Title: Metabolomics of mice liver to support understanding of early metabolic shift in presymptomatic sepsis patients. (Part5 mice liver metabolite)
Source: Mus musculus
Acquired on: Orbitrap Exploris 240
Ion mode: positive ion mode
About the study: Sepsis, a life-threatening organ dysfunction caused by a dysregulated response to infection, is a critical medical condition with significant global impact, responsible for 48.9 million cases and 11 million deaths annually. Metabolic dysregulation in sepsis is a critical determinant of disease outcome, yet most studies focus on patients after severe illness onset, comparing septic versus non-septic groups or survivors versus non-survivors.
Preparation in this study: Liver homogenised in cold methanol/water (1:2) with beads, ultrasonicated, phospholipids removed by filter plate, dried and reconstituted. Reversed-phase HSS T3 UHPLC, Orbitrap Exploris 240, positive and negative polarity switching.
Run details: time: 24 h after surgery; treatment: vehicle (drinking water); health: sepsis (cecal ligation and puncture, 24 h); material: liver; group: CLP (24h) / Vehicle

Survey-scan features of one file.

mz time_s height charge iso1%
786.939 423 5.8e5 2 137
629.752 423 5.6e5 - -
299.140 423 5.6e5 - -
630.353 423 5.3e5 - -
593.087 423 3.9e5 - -
593.338 423 3.1e5 - -
630.554 423 2.1e5 - -
525.295 423 1.6e5 - -
69.070 423 1.5e5 - -
203.121 423 6.6e5 - -
213.110 423 2.5e5 - -
141.091 423 2.3e5 - -
158.118 423 2.0e5 - -
467.302 424 7.5e5 2 49
697.415 424 4.1e5 2 62
453.344 424 3.7e5 - -
325.222 424 3.3e5 - -
449.276 424 2.6e5 - -
677.131 424 2.0e5 - -
552.300 424 1.9e5 - -
123.080 424 1.5e5 - -
378.239 424 9.7e4 - -
311.142 425 9.4e5 - -
658.792 425 6.8e5 - -
398.209 425 5.8e5 - -
672.598 425 5.6e5 - -
676.880 425 1.8e5 - -
785.408 425 1.6e5 - -
548.660 425 1.6e5 - -
165.091 425 1.5e5 - -
173.961 425 1.0e5 - -
283.175 425 1.0e5 - -
180.102 425 9.2e4 - -
840.244 425 8.7e5 2 76
840.495 425 8.3e5 - -
489.315 425 7.9e5 2 60
770.609 425 7.8e5 - -
770.335 425 7.5e5 - -
770.518 425 6.8e5 - -
706.391 425 5.0e5 - -
